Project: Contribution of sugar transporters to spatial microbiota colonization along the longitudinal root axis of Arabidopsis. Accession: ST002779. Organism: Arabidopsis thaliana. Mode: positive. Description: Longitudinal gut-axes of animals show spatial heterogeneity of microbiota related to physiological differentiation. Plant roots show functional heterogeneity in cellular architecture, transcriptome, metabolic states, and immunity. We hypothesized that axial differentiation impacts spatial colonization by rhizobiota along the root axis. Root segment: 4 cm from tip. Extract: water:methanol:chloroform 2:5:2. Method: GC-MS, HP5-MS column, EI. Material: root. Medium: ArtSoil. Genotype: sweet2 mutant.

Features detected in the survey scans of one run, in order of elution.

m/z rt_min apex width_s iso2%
81.0 14.75 2.0e3 2 -
314.1 14.75 1.9e3 2 -
421.1 14.75 1.7e3 1 -
348.1 14.75 1.6e3 2 -
407.1 14.75 1.5e3 2 -
408.1 14.75 1.5e3 2 -
139.0 14.75 1.5e3 2 -
481.2 14.75 1.4e3 2 -
406.1 14.75 1.3e3 2 -
197.0 14.75 1.2e3 3 -
213.0 14.75 1.2e3 3 -
331.2 14.76 7.7e3 2 -
82.0 14.76 6.2e3 2 -
214.0 14.76 5.5e3 2 -
290.1 14.76 4.3e3 2 -
180.0 14.76 2.4e3 2 -
182.0 14.76 2.2e3 2 -
405.1 14.76 1.6e3 2 -
153.0 14.76 1.6e3 2 -
556.3 14.76 1.4e3 2 -
435.1 14.76 1.3e3 2 -
423.2 14.76 1.2e3 2 -
156.1 14.80 9.3e3 2 -
313.2 14.80 1.4e3 2 -
329.1 14.80 1.5e3 2 -
434.2 14.80 1.4e3 2 -
273.0 14.81 2.0e3 2 -
428.2 14.81 1.6e3 2 -
188.0 14.81 4.4e3 2 -
518.3 14.81 2.2e3 2 -
403.1 14.81 1.4e3 2 -
303.1 14.82 3.0e3 2 -
154.1 14.82 4.4e3 2 -
254.0 14.82 1.6e3 2 -
299.2 14.88 4.5e3 2 -
324.1 14.90 1.8e3 2 -
294.1 14.90 1.4e3 2 -
156.0 14.90 1.4e3 3 -
144.0 14.90 1.3e3 2 -
100.0 14.90 7.5e3 2 -
150.0 14.90 3.6e3 3 -
245.1 14.90 3.5e3 2 -
247.1 14.90 2.7e3 2 -
332.1 14.90 2.3e3 2 -
210.1 14.90 1.9e3 2 -
209.0 14.90 1.8e3 3 -
187.0 14.90 1.8e3 2 -
88.0 14.90 1.6e3 2 -
333.1 14.90 1.6e3 2 -
303.0 14.90 1.3e3 2 -
130.0 14.91 9.1e3 2 -
134.0 14.91 7.9e3 2 -
190.0 14.91 7.6e3 2 -
163.0 14.91 7.3e3 2 13
221.0 14.91 6.9e3 2 21
143.0 14.91 6.1e3 2 -
177.1 14.91 6.0e3 2 -
101.0 14.91 5.8e3 2 -
234.1 14.91 5.5e3 2 -
306.1 14.91 5.1e3 2 -
203.1 14.91 5.0e3 3 -
376.2 14.91 4.5e3 2 26
186.0 14.91 4.4e3 2 -
274.1 14.91 4.3e3 2 -
172.0 14.91 4.3e3 2 -
83.0 14.91 3.6e3 2 -
145.0 14.91 3.5e3 3 -
169.0 14.91 3.4e3 2 -
173.0 14.91 3.3e3 2 -
135.0 14.91 3.3e3 2 -
302.1 14.91 2.9e3 2 -
269.1 14.91 2.9e3 2 -
279.1 14.91 2.8e3 2 -
344.1 14.91 2.6e3 2 -
215.0 14.91 2.4e3 2 -
347.1 14.91 2.1e3 2 -
262.1 14.91 2.0e3 2 -
259.1 14.91 2.0e3 2 -
304.1 14.91 1.8e3 2 -
228.1 14.91 1.5e3 2 -
182.0 14.91 1.5e3 2 -
260.0 14.91 1.3e3 2 -
334.1 14.91 1.2e3 2 -
240.0 14.91 1.2e3 2 -
175.9 14.91 1.2e3 2 -
196.0 14.91 1.1e3 2 -
231.1 14.91 7.8e3 2 -
214.0 14.91 6.0e3 2 -
278.1 14.91 5.7e3 2 -
268.1 14.91 5.4e3 2 -
72.1 14.91 5.3e3 3 -
175.0 14.91 4.6e3 2 -
300.1 14.91 4.5e3 2 -
102.0 14.91 4.1e3 2 -
337.1 14.91 3.9e3 2 18
243.1 14.91 3.8e3 2 -
246.1 14.91 3.5e3 2 -
244.1 14.91 3.4e3 2 -
116.0 14.91 3.3e3 2 -
273.1 14.91 3.2e3 2 -
